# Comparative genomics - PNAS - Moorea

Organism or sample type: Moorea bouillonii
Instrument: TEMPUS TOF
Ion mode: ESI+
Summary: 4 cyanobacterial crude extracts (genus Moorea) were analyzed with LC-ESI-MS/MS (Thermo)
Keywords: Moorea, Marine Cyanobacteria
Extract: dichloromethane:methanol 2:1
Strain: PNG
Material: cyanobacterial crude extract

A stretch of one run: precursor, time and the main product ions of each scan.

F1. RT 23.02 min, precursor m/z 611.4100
304.9462(4);
533.1414(14);
547.0568(3);
560.2310(4);
561.0303(10);
568.3134(8);
579.3042(8);
593.1304(100)

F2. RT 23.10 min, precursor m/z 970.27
556.8169(4);
580.3927(7);
594.1978(11);
595.1041(3);
596.1863(22);
609.9011(5);
613.0518(3);
626.7925(37);
627.8479(100);
635.1654(3);
635.7904(3);
659.0798(25);
659.8829(50);
663.5145(7);
665.2566(4);
668.3760(12);
691.2397(31);
692.1101(41);
730.2235(3);
834.8849(4);
902.3621(3);
911.1084(12);
925.2478(14)

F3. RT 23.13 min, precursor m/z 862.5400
330.7225(2);
444.2583(7);
483.9697(5);
505.6102(7);
537.0706(3);
561.5748(2);
572.2955(2);
593.1593(100);
594.0283(18);
640.4364(3);
657.5183(2);
693.2889(3);
708.1678(91);
709.2092(21);
726.8795(3);
744.2612(3);
747.2402(7);
748.4825(3);
781.4753(6)

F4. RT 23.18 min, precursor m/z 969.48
563.2037(3);
582.7463(3);
594.6215(9);
595.3181(10);
625.6577(3);
626.8762(80);
627.9509(9);
636.7981(2);
644.4039(7);
658.9829(21);
667.3035(10);
668.6332(3);
691.0542(100);
692.0679(7);
873.3951(3);
894.7585(2)

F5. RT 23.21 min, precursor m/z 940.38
495.9888(4);
513.2340(10);
543.9331(23);
545.2823(3);
555.7725(3);
601.6232(4);
603.3657(4);
628.2781(9);
629.0703(36);
629.8818(15);
632.7747(4);
638.2476(18);
639.0515(17);
660.0223(20);
661.0718(12);
662.0807(5);
700.1066(5);
719.0366(4);
763.8951(7);
776.3450(3);
801.0543(3);
808.1536(100);
809.3210(29);
852.4237(9);
854.6964(6);
880.3813(4);
881.2537(10);
896.0388(3)

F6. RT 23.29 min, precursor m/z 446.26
349.9546(3);
386.1334(100);
387.3203(4);
410.2301(33);
411.4792(2);
414.1987(42)

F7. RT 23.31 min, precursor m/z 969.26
553.1687(5);
593.5679(3);
594.3428(5);
595.2155(15);
596.0857(8);
626.8804(100);
630.9260(4);
634.1472(6);
658.9304(66);
662.4160(3);
664.6693(4);
666.4963(7);
667.1801(8);
685.6162(4);
689.3772(2);
691.0530(90);
699.2166(2);
748.5122(3);
764.4919(3);
795.3788(2);
799.1022(5);
832.5159(5);
841.6125(4);
843.1851(8);
867.5864(4);
883.1846(12);
951.8167(3)

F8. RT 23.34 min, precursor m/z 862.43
447.9777(4);
451.1827(5);
537.3328(6);
570.8987(3);
576.8982(4);
579.3647(2);
588.3162(2);
593.1440(100);
594.1379(14);
602.2708(2);
611.1732(3);
691.6401(2);
708.1885(48);
709.2169(27);
746.2626(3);
747.3212(16);
793.4556(2);
803.1134(9);
845.1921(3)

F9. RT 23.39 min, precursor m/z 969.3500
397.0860(4);
550.8640(3);
554.9004(7);
577.8300(4);
593.9031(6);
594.9520(28);
626.9375(100);
627.9945(19);
643.1637(2);
644.5762(3);
658.9634(33);
666.1260(7);
667.1560(11);
691.0698(55);
691.9229(4);
746.1311(8);
780.9315(2);
815.9940(5);
883.7489(4);
884.3615(3)

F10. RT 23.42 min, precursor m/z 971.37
588.1530(11);
590.7112(10);
595.2209(10);
597.7064(6);
628.1072(84);
629.0061(100);
636.0321(15);
658.9622(14);
659.9526(10);
660.9238(17);
667.6058(6);
692.0400(7);
693.1359(79);
911.3380(6)

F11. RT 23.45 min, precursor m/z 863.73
301.2402(5);
440.9117(14);
443.7686(4);
465.8274(7);
484.2625(6);
485.2159(4);
536.6873(6);
538.1389(4);
566.1995(4);
584.3250(6);
593.1628(71);
594.1282(67);
595.0249(24);
600.8768(3);
612.3027(5);
613.4309(11);
691.7661(5);
708.1370(100);
709.3096(59);
710.2207(18);
747.2505(6);
778.5137(3);
795.7706(7);
803.3712(8);
828.5284(4)

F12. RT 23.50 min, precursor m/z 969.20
366.3293(3);
543.7537(4);
594.3889(4);
595.3456(11);
625.9075(10);
626.8915(100);
633.9900(2);
639.8416(3);
659.0537(6);
666.9998(10);
690.9797(59);
697.6674(4);
883.1935(4);
901.6886(5)

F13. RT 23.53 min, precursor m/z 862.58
390.0819(3);
450.1823(4);
483.9804(3);
593.0540(100);
594.2068(14);
598.2418(5);
611.0466(5);
681.1748(2);
708.1685(45);
709.2620(22);
725.3279(2);
746.8125(5);
748.0239(7);
801.3010(3);
827.1686(3)

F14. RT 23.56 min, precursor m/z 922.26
593.2410(13);
612.4338(6);
642.6741(21);
645.2676(12);
709.2493(10);
710.8984(10);
723.2700(8);
746.3087(3);
752.3954(13);
785.2849(3);
807.1462(8);
837.3593(100);
862.3154(4);
871.0327(7);
873.6030(4);
902.5837(9)

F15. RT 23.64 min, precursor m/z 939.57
555.1113(3);
555.8829(9);
571.3147(7);
574.1711(10);
594.0339(5);
594.8596(13);
596.1299(9);
597.2441(4);
597.9509(8);
601.1023(42);
602.1161(27);
623.4805(11);
627.9950(52);
629.0397(100);
630.1602(9);
633.1399(7);
660.1338(52);
661.1171(28);
661.8550(7);
798.0801(17);
802.7135(3);
813.5400(6);
852.1693(16);
879.2640(62);
880.3376(61);
881.1560(3);
902.4795(4);
907.1411(13)

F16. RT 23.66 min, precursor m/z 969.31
370.1793(2);
444.4971(4);
523.1121(4);
555.0637(3);
590.8262(3);
593.5812(5);
594.8469(26);
595.5446(11);
626.9672(100);
627.9070(4);
632.6182(2);
642.2283(3);
644.4426(3);
649.2767(6);
659.0139(3);
665.6150(3);
667.3992(10);
690.9879(41);
691.6650(3);
731.8768(2);
825.4375(3);
832.9564(2);
847.1924(5);
882.5681(6);
883.7654(11);
922.3700(2)

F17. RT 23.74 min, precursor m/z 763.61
359.9868(6);
469.0804(6);
487.0001(18);
495.1183(16);
498.6928(10);
509.2764(100);
510.3546(8);
595.6062(10);
652.1938(16);
695.1494(13);
703.2963(4);
707.2402(8)

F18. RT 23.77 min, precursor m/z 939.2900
552.3970(4);
555.0173(15);
556.0984(6);
564.4568(5);
574.1323(16);
594.5852(10);
595.2554(2);
596.3721(9);
601.0081(65);
602.1841(13);
608.0763(4);
627.8700(42);
629.0435(42);
645.2114(2);
660.0442(48);
661.0496(37);
762.4058(2);
803.4222(3);
852.4769(6);
879.2278(100);
880.3313(60);
892.3556(2);
907.0695(4)

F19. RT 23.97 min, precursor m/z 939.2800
555.1040(16);
574.0696(5);
574.7136(4);
579.2844(2);
592.7655(2);
594.1594(4);
595.0702(16);
596.0266(8);
598.7357(3);
601.1704(49);
602.1250(23);
608.1414(3);
627.9519(50);
629.0842(56);
633.0801(3);
659.9209(38);
661.0112(45);
668.0532(6);
821.3579(2);
852.0597(9);
879.1941(100);
880.2528(68);
907.3147(8)

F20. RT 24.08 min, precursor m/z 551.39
172.0354(19);
197.9313(20);
236.1337(24);
255.0154(11);
284.8038(51);
319.0538(12);
321.3243(36);
336.8567(21);
383.2800(18);
397.4017(26);
421.8705(18);
424.7632(19);
436.3421(18);
445.4062(10);
458.0580(78);
459.4459(13);
474.1403(30);
478.1793(100);
479.2338(72);
493.0096(53);
503.2389(20);
507.4647(35);
520.8120(54);
521.4866(12);
522.1726(27);
532.2949(23);
534.4170(27);
536.1226(11)

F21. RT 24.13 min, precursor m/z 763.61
468.4987(46);
495.3852(39);
509.1978(100);
510.2926(55);
527.8864(37);
628.0396(27);
678.3743(96);
708.2627(14);
727.0537(54)

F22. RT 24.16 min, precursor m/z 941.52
574.1346(12);
575.2651(11);
576.1294(4);
594.7333(10);
596.8113(11);
602.1476(7);
602.9622(16);
603.6245(6);
604.3733(8);
619.0188(4);
628.9993(19);
630.0098(69);
631.0381(25);
634.9490(6);
660.0776(5);
661.0183(26);
662.0132(78);
663.2241(21);
664.2662(5);
668.4744(7);
822.1461(6);
853.2546(15);
854.3243(29);
879.4899(7);
880.4238(4);
881.2014(100);
882.2650(31);
907.9879(11)

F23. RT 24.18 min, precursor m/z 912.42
373.9785(9);
374.9462(28);
398.0403(12);
495.4019(14);
507.2023(13);
513.2729(27);
544.1501(32);
606.6775(13);
610.0264(66);
623.4067(13);
632.2142(15);
633.1063(31);
634.1941(16);
650.7576(18);
657.3041(16);
658.0563(21);
741.3877(17);
749.3097(7);
756.1411(5);
762.4166(15);
780.2416(100);
781.5848(6);
797.5021(29);
880.0886(8)

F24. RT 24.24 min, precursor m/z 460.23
364.1585(4);
400.1094(100);
424.1529(24);
428.0610(24)

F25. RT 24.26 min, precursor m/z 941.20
526.4509(8);
574.4331(7);
575.1530(16);
576.2185(7);
593.6189(8);
597.0432(13);
601.2515(14);
602.2281(26);
603.2271(49);
604.2280(9);
627.7942(8);
629.1362(61);
630.1201(69);
631.0576(16);
635.0798(9);
660.9236(52);
662.0972(100);
662.9941(32);
823.3041(9);
853.3656(31);
854.5004(9);
880.3168(18);
881.2375(95);
882.1676(22);
908.0061(7);
909.4524(6);
912.0725(6);
941.1956(6)

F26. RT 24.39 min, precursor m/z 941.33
574.0554(12);
575.2249(16);
576.2507(9);
586.7120(4);
594.3652(5);
596.3425(14);
601.1675(12);
602.2144(18);
603.2305(40);
604.0613(8);
629.0732(22);
629.9851(88);
630.9900(27);
634.1145(7);
660.1721(11);
661.0996(26);
662.0052(97);
663.1187(6);
823.1772(7);
853.2096(15);
854.3135(11);
856.1805(4);
880.4191(5);
881.2212(100);
882.1827(31);
906.6986(4);
908.0601(16);
909.2188(5)

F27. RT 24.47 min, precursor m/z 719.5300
364.8915(9);
366.2714(5);
371.1322(28);
375.0467(5);
392.1140(4);
398.3824(3);
402.9064(2);
406.1032(5);
406.9934(6);
408.2938(17);
408.9525(2);
409.7635(19);
411.4408(100);
412.7234(4);
423.7844(3);
441.9490(5);
487.2812(3);
510.0278(3);
553.8115(2);
631.1384(2);
633.4270(5);
675.3586(13);
705.2462(6)

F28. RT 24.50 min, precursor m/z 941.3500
554.9512(4);
557.4088(3);
574.1381(4);
575.2479(16);
595.2708(6);
596.1658(5);
597.1980(6);
601.1035(7);
602.1799(35);
603.1802(55);
604.3262(6);
629.0249(22);
630.0747(70);
630.9896(17);
659.9192(9);
660.9807(27);
662.0209(90);
662.9559(16);
804.1838(5);
822.4202(6);
852.1428(4);
853.2958(30);
854.3909(5);
880.1139(3);
881.2473(100);
882.2617(36);
908.2239(15);
909.0504(4)

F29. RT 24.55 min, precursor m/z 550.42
156.0588(3);
201.8583(3);
203.0252(7);
210.9265(4);
223.0146(3);
229.1682(3);
237.1136(4);
259.0853(3);
264.9013(4);
274.9995(4);
277.0164(3);
281.0132(6);
324.8130(4);
335.3146(6);
340.0328(5);
345.8900(4);
364.0979(3);
366.0636(6);
409.9323(3);
442.9922(7);
458.1627(100);
467.1805(4);
470.0072(10);
481.1973(3);
485.0811(3);
494.4014(3);
532.2622(5);
535.2678(11)

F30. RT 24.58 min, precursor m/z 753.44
467.1046(31);
495.0258(100);
499.0847(21);
499.9877(20);
527.1609(23);
528.4880(80);
594.4697(55);
600.0107(13);
654.5360(30);
668.0269(21);
684.7594(37);
692.3118(32);
709.3684(8)

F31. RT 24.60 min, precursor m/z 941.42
557.2694(8);
574.1580(16);
575.1294(13);
576.0927(5);
587.9851(4);
595.3279(8);
596.1687(5);
596.8687(9);
602.1821(21);
603.1354(34);
604.1028(9);
610.0007(4);
628.9745(18);
630.0444(66);
631.1572(20);
634.0951(8);
660.1782(4);
661.0151(45);
662.0088(78);
663.0182(22);
770.4608(5);
823.2910(6);
853.2052(32);
854.3257(23);
856.2578(4);
881.1923(100);
882.2721(20);
907.9338(11)

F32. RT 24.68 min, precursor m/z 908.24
569.9232(9);
580.1960(2);
628.3831(6);
629.1282(100);
630.1008(38);
657.3633(2);
839.3851(14);
863.6206(10);
877.3684(9)

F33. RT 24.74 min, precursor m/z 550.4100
171.1472(4);
192.8095(4);
201.9171(4);
221.1119(5);
251.0864(4);
254.2168(4);
255.0276(5);
267.0757(17);
279.7325(3);
293.0951(4);
293.9624(4);
303.0491(3);
321.0204(5);
343.2896(4);
346.1533(5);
360.0801(8);
361.1026(4);
372.0026(5);
402.0198(4);
411.1548(5);
413.1057(4);
457.4276(6);
458.1135(100);
493.0166(4);
494.0820(7);
509.0237(5);
532.2714(3);
535.4229(10)

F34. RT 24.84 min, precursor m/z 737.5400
214.9828(3);
469.0672(25);
487.3124(3);
491.8951(5);
509.2634(100);
635.3969(3);
651.6167(5)

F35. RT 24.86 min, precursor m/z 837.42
401.1959(15);
556.8723(10);
561.1268(4);
569.9943(4);
581.1174(100);
582.2539(21);
583.1204(45);
584.1697(25);
601.5281(4);
608.1703(8);
617.4751(12);
619.4739(8);
621.9292(21);
622.8362(3);
624.2363(11);
647.0677(9);
681.7852(7);
747.5205(17);
761.4026(4)

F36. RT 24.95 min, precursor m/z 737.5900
469.0923(21);
470.1989(4);
487.0690(9);
509.1793(100)

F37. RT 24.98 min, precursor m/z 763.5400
495.2211(30);
509.1924(100);
510.2296(11)

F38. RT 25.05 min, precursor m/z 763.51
487.5341(3);
495.3170(35);
509.2634(100);
510.2389(7)

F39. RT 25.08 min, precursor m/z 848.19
275.9670(8);
554.2102(6);
579.0886(5);
580.1882(3);
595.4980(13);
597.0864(13);
621.2432(6);
694.1296(93);
695.3231(13);
762.5527(15);
763.4390(100);
789.2794(7);
804.2366(10)

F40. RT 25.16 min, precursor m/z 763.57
495.5580(19);
496.6829(1);
509.3196(60);
510.3045(4);
763.5702(100)

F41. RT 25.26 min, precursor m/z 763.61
495.6697(29);
509.3324(100);
510.3411(4)

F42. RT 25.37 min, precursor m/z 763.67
495.5721(26);
509.3118(100);
510.3309(5)

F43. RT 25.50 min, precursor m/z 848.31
462.0642(4);
579.0581(6);
651.8318(12);
692.1108(8);
694.1293(29);
695.2554(17);
751.0055(6);
759.3352(7);
763.3582(100);
766.4797(2);
767.5231(5);
773.8119(4);
804.1412(4);
830.0011(4)

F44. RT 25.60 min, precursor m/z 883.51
629.2715(39);
630.2605(6);
656.7195(3);
657.3385(100);
658.3374(18);
721.4352(11)

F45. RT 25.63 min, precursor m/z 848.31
553.1941(7);
558.8845(4);
578.9755(6);
597.1614(8);
598.3188(3);
649.8781(5);
653.4194(4);
694.2422(80);
695.1848(12);
705.3907(9);
710.1561(9);
763.2727(100);
830.1703(5)

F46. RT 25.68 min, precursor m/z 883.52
626.6265(2);
629.3162(38);
630.2961(11);
657.3101(100);
658.2278(29);
721.5557(12)

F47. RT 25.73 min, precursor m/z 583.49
197.0440(17);
209.2384(14);
210.2077(29);
219.0353(34);
245.8075(27);
247.0135(18);
260.9781(31);
278.8127(22);
286.9899(16);
288.9259(42);
303.9421(15);
306.9026(23);
328.7985(33);
351.9366(35);
362.7207(29);
363.9541(41);
391.1541(16);
424.6561(34);
431.2950(20);
436.0662(20);
443.9068(27);
490.1382(37);
491.2816(100);
501.8375(14);
520.0017(17);
550.3374(27);
565.3274(60);
569.1936(48)

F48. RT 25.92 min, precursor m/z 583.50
185.1259(7);
217.1178(7);
235.1573(9);
258.9869(9);
299.3089(13);
344.9935(9);
351.0281(15);
375.7047(13);
377.7980(16);
378.4672(22);
379.8812(7);
388.4586(10);
390.2555(19);
392.1080(12);
424.9530(11);
429.3939(7);
430.9399(7);
443.0699(7);
483.5676(7);
484.2230(8);
486.3884(8);
490.2801(11);
491.2029(100);
497.4080(9);
504.3073(8);
506.9485(7);
565.1067(21);
569.3796(13)

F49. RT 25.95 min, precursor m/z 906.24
589.8867(64);
590.7341(21);
602.2052(7);
612.3682(4);
627.0591(85);
628.0312(67);
630.0310(18);
631.7566(7);
633.2341(6);
785.6232(15);
811.4581(11);
821.1077(16);
837.3607(100);
859.3678(26);
887.3623(8);
903.2461(13)

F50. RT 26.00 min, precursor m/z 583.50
201.1142(11);
208.1851(11);
220.9550(17);
234.9823(12);
274.8344(17);
275.9824(11);
310.8871(20);
321.1920(11);
332.9971(16);
345.2097(11);
358.2642(13);
363.1499(30);
364.2408(11);
365.0443(17);
375.2599(18);
378.0635(17);
379.0139(12);
391.1115(16);
412.8364(11);
431.0367(18);
449.2126(11);
475.0421(22);
477.2308(17);
490.2183(25);
491.1667(100);
565.1926(50);
566.4727(11);
569.1050(23)

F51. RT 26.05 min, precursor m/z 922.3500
444.4348(8);
624.1526(2);
625.1282(30);
626.0920(13);
642.1418(9);
643.1765(69);
644.0903(20);
645.3398(5);
724.7716(6);
748.5659(4);
779.3291(6);
780.8926(6);
836.6401(7);
837.4185(100);
859.4055(4);
877.3319(2);
903.1741(12);
904.3107(6)

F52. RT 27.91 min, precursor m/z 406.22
369.2617(5);
370.2227(100);
371.1579(21)
